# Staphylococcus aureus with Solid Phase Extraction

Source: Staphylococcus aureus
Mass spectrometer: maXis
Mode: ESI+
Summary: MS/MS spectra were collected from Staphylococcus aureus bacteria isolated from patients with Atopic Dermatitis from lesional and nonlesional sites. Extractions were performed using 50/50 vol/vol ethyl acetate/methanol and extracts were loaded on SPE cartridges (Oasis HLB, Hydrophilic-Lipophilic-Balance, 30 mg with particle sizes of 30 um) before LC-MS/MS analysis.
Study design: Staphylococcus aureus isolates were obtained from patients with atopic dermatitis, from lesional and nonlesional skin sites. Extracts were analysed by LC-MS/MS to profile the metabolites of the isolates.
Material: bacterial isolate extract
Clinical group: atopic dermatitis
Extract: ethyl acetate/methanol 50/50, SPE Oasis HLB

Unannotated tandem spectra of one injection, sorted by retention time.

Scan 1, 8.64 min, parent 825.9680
(175.1309,113)|(221.9568,78)|(228.8732,90)|(245.8900,102)|(246.8917,122)|(247.8793,108)|(261.3273,99)|(263.8999,168)|(264.2634,122)|(266.8826,97)
(335.9052,88)|(337.8942,99)|(355.9196,111)|(368.8958,78)|(394.9084,129)|(399.8500,90)|(447.9135,92)|(490.9177,85)|(527.1390,102)|(693.9379,157)
(823.5383,95)|(825.9592,999)

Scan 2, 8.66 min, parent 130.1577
(121.9637,305)|(130.1565,999)

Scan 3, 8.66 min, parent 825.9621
(193.9516,258)|(198.9740,249)|(205.1488,235)|(237.9341,182)|(240.9753,195)|(245.8880,546)|(263.9033,226)|(287.1874,191)|(302.8180,266)|(321.9238,160)
(335.8951,226)|(343.1458,231)|(358.8904,409)|(461.1425,169)|(469.9200,178)|(525.2641,195)|(549.1527,315)|(581.9183,213)|(587.5425,218)|(782.4375,204)
(824.4435,164)|(825.9587,999)

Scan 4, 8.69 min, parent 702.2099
(167.0678,238)|(225.0547,273)|(226.0393,196)|(229.1240,242)|(265.0184,189)|(266.9954,273)|(281.0511,340)|(283.0334,189)|(285.0128,280)|(298.0669,238)
(299.0599,680)|(355.0723,396)|(356.0680,354)|(358.0538,193)|(359.0263,312)|(371.0994,999)|(372.0986,273)|(429.1030,358)|(445.1207,564)|(446.1164,698)
(639.4622,196)|(698.9860,196)

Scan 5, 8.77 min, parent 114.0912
(113.0659,205)|(113.9651,166)|(114.0911,999)|(114.4027,36)

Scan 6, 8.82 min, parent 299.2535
(137.1284,46)|(151.1027,228)|(181.1500,181)|(213.0929,185)|(240.2488,207)|(248.9935,202)|(257.2455,185)|(265.2238,249)|(283.1950,202)|(299.2529,999)

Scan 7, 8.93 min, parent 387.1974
(115.0742,137)|(217.1225,126)|(223.0612,153)|(249.1227,88)|(317.0047,110)|(331.1050,137)|(335.8523,75)|(338.3495,174)|(339.3412,72)|(344.2234,187)
(385.1887,112)|(385.2459,316)|(387.1967,999)

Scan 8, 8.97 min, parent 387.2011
(110.0718,64)|(225.1158,96)|(250.1001,84)|(317.1913,121)|(328.8244,72)|(341.1917,128)|(344.2188,259)|(345.2155,126)|(346.2304,79)|(385.2432,180)
(385.2969,109)|(387.1959,999)

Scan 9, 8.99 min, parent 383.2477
(87.0413,297)|(190.1337,211)|(211.0899,215)|(211.1256,125)|(231.1490,267)|(232.0861,146)|(236.0627,177)|(236.1115,245)|(259.1386,207)|(273.1623,215)
(315.1606,112)|(315.2014,586)|(338.3324,159)|(340.8106,314)|(341.3594,301)|(342.2216,999)|(342.4158,82)|(343.2200,202)|(344.2174,521)|(345.2014,65)
(381.1380,233)

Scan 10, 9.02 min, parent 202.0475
(109.1031,89)|(162.9065,87)|(183.9467,109)|(197.9728,165)|(202.0484,999)

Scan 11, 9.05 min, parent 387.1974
(177.9264,101)|(306.1379,73)|(341.1933,50)|(368.1803,133)|(385.2446,189)|(385.2973,123)|(387.1942,999)

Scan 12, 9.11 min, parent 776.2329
(195.0070,194)|(223.0579,160)|(225.0434,171)|(285.0054,177)|(297.0843,225)|(299.0589,323)|(301.0568,118)|(355.0683,469)|(356.0659,145)|(357.0636,116)
(359.0323,133)|(371.0990,999)|(372.1016,204)|(373.0906,123)|(389.1052,145)|(429.0856,274)|(445.1173,457)|(446.1223,267)|(447.1101,121)|(503.1052,151)
(504.1055,159)|(773.5493,159)

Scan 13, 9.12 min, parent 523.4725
(95.0847,568)|(101.0731,735)|(127.0734,548)|(190.8984,999)|(193.0867,421)|(216.9221,411)|(239.2357,490)|(251.0441,441)|(253.0189,206)|(296.3381,411)
(334.1204,470)|(463.9717,431)|(503.2815,411)|(520.0415,264)|(521.2752,392)|(521.3215,421)|(521.3492,382)|(521.6315,118)

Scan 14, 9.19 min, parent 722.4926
(95.0880,44)|(157.1198,44)|(304.9370,49)|(327.0718,146)|(328.0905,52)|(383.1413,129)|(423.1816,65)|(439.1998,323)|(440.2062,66)|(495.2580,517)
(496.2802,171)|(551.3471,113)|(551.5031,159)|(552.3244,190)|(552.5129,76)|(607.3816,234)|(608.4051,115)|(663.4543,999)|(664.4520,350)|(665.4617,95)
(685.3762,95)|(685.4357,313)

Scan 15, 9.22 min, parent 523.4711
(190.8963,380)|(268.2639,676)|(270.3112,352)|(316.1922,943)|(325.2108,605)|(350.3058,521)|(438.0698,352)|(453.9704,436)|(457.7234,549)|(488.1922,535)
(490.1992,591)|(507.4049,999)

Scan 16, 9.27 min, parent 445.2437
(149.0197,222)|(161.0793,111)|(183.2072,237)|(223.0693,263)|(297.1926,192)|(323.8134,226)|(341.1987,185)|(342.1755,155)|(443.2692,196)|(445.2397,999)

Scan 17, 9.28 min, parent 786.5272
(123.0915,196)|(124.0874,999)|(125.0727,458)|(126.0639,53)|(126.0898,56)|(133.0787,64)|(175.1225,59)|(383.1326,79)|(439.2032,104)|(439.2365,63)
(495.2660,206)|(496.2469,49)|(496.2754,56)|(551.2916,62)|(551.3289,179)|(607.3989,87)|(608.3993,73)|(663.4475,233)|(664.4528,195)|(728.6605,83)
(771.1910,63)|(783.5834,72)

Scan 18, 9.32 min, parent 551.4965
(95.0769,202)|(111.1194,130)|(113.1355,97)|(125.1339,224)|(141.0858,127)|(187.1380,43)|(235.2502,165)|(236.9475,108)|(253.2503,105)|(261.1219,59)
(281.2893,100)|(297.0844,89)|(298.3397,221)|(383.2110,205)|(464.3893,130)|(496.2408,103)|(549.2673,81)|(549.3440,76)|(551.5026,999)

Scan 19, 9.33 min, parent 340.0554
(121.1051,155)|(139.1372,189)|(199.1467,172)|(203.8014,78)|(238.0449,162)|(267.1594,172)|(281.2629,135)|(283.2753,334)|(338.2794,108)|(338.3417,999)
(340.0550,459)

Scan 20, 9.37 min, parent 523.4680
(113.0766,203)|(190.9001,252)|(270.3150,598)|(277.1811,114)|(280.9893,341)|(309.1200,134)|(369.1426,153)|(434.1799,124)|(488.0101,109)|(520.7858,94)
(523.4747,999)

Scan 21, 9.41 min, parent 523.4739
(95.0845,243)|(97.1008,99)|(101.0669,103)|(109.1001,103)|(123.1159,142)|(188.9064,114)|(190.8972,79)|(237.0011,118)|(279.1620,90)|(291.8316,55)
(298.3460,57)|(301.0651,103)|(321.1346,149)|(353.2593,90)|(415.0045,59)|(416.3831,81)|(466.3449,129)|(479.7763,116)|(486.3735,107)|(505.1299,77)
(520.2782,99)|(523.4697,999)

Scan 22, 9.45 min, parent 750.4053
(160.1459,32)|(180.8391,29)|(269.0970,44)|(299.0253,35)|(334.0346,39)|(387.2094,40)|(487.1782,71)|(517.1890,31)|(579.5383,93)|(580.5245,46)
(654.3467,52)|(693.3470,145)|(694.3532,74)|(695.0695,30)|(695.3480,66)|(709.3784,999)|(710.3847,520)|(711.3782,669)|(712.3771,239)|(713.3680,30)
(747.4839,42)|(750.4043,42)

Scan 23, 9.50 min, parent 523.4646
(123.0391,307)|(123.1131,999)|(190.9057,350)|(243.2231,447)|(270.3184,473)|(298.3500,166)|(321.2309,421)|(349.1701,491)|(359.1175,657)|(437.4499,307)
(438.1917,543)|(464.2260,324)|(481.2926,482)|(483.1961,394)|(520.5514,350)|(521.5562,307)

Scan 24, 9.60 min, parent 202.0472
(143.9447,86)|(155.9774,108)|(156.9812,120)|(179.0028,92)|(179.9496,104)|(197.9920,99)|(202.0470,999)

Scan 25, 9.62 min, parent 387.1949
(114.0876,239)|(255.2689,178)|(331.2643,260)|(371.1923,328)|(382.8222,192)|(385.1916,349)|(385.2402,999)

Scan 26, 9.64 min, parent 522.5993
(95.0833,50)|(125.1227,17)|(138.1268,34)|(192.9484,49)|(298.3429,46)|(363.2930,42)|(380.2179,13)|(417.2788,19)|(478.9882,63)|(520.5815,14)
(522.5969,999)

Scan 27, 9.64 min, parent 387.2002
(98.0670,254)|(121.0981,164)|(191.8981,149)|(222.0992,178)|(223.0752,200)|(257.2712,44)|(304.7995,109)|(304.9694,149)|(340.3476,113)|(341.2017,229)
(342.1902,214)|(385.1868,94)|(385.2421,389)|(387.1965,999)

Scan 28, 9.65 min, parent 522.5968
(175.1256,43)|(203.1282,48)|(240.2196,33)|(261.1735,24)|(262.8270,31)|(270.3200,51)|(283.1730,48)|(298.3193,27)|(298.3506,29)|(326.2098,49)
(357.1212,32)|(382.2847,40)|(480.0020,27)|(480.9839,35)|(488.2904,18)|(499.8967,24)|(505.1090,52)|(514.2253,18)|(520.3989,26)|(522.5958,999)

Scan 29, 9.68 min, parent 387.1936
(119.0898,96)|(198.0527,110)|(267.1605,173)|(281.1254,35)|(283.1434,117)|(301.1811,119)|(327.8641,164)|(341.2007,108)|(385.2493,295)|(387.1982,999)

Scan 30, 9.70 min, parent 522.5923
(81.0676,73)|(95.0820,63)|(165.9235,69)|(186.9411,48)|(223.0616,55)|(243.1285,48)|(270.3135,65)|(298.3324,41)|(360.2249,49)|(367.1855,69)
(371.2943,51)|(374.8484,43)|(393.0950,40)|(441.2634,43)|(452.9967,84)|(479.1236,53)|(480.9735,80)|(504.2480,32)|(520.3207,36)|(520.3664,56)
(520.5749,55)|(522.5912,999)

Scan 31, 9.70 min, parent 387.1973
(177.1037,184)|(178.0861,197)|(221.1165,328)|(299.2241,131)|(329.1778,201)|(371.4532,139)|(384.3948,147)|(385.2021,319)|(385.2617,282)|(387.2009,999)

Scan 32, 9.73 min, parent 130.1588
(92.2747,233)|(121.9719,169)|(130.1576,999)

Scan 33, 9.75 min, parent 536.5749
(169.1938,69)|(184.1512,58)|(223.0733,89)|(278.7998,91)|(281.2448,127)|(281.2939,79)|(282.2813,315)|(282.3155,70)|(284.2901,291)|(299.3034,67)
(299.3289,82)|(309.0991,65)|(311.9314,74)|(372.1508,72)|(381.7945,89)|(382.0916,62)|(398.7256,67)|(479.1696,77)|(489.8160,113)|(496.9781,99)
(512.8301,75)|(536.5771,999)

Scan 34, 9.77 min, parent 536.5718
(229.7769,70)|(252.0502,74)|(281.2986,135)|(282.2728,206)|(282.3122,62)|(284.3022,136)|(284.3364,82)|(299.2756,75)|(299.3055,55)|(299.3455,99)
(341.3424,52)|(368.3775,67)|(371.1550,79)|(408.7782,72)|(417.3292,52)|(453.2038,62)|(467.4922,72)|(475.2974,57)|(487.7999,57)|(499.0840,51)
(534.5515,58)|(536.5793,999)

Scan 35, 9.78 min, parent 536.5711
(181.0877,62)|(281.3044,29)|(282.2306,39)|(282.2777,250)|(284.2961,155)|(286.3126,81)|(298.2485,65)|(335.0155,72)|(343.8298,50)|(367.1821,51)
(408.7968,38)|(411.0109,99)|(412.2049,42)|(444.7981,56)|(468.9675,78)|(475.2578,90)|(489.7918,66)|(533.3357,77)|(534.3308,42)|(534.3846,38)
(536.5784,999)

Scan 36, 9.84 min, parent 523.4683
(95.0874,103)|(174.8443,125)|(175.0331,54)|(190.9066,182)|(218.9199,65)|(270.2765,79)|(270.3127,177)|(275.0560,52)|(298.3473,256)|(307.2013,177)
(308.8126,128)|(309.1772,155)|(314.9131,35)|(337.1701,87)|(397.0606,150)|(408.2827,71)|(520.5719,114)|(521.2831,120)|(523.4670,999)

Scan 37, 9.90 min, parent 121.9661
(100.9478,45)|(103.9580,28)|(121.9656,999)

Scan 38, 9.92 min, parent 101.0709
(99.9584,20)|(100.1105,120)|(101.0377,38)|(101.0707,999)|(101.1099,79)

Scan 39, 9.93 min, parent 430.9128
(90.9615,42)|(90.9758,70)|(158.9581,72)|(226.9514,999)|(227.0257,38)|(228.9514,45)|(230.0394,40)|(236.0052,48)|(268.0633,129)|(269.0599,61)
(269.1062,36)|(287.9688,37)|(294.9081,41)|(294.9384,49)|(309.0920,204)|(310.0849,100)|(311.0761,64)|(330.2237,46)|(349.9700,34)|(351.0713,36)
(362.9175,165)|(429.1628,37)

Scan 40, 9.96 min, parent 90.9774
(79.5176,220)|(87.5091,177)|(88.0042,999)|(89.0034,251)

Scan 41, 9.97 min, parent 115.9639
(104.5068,111)|(115.9650,999)
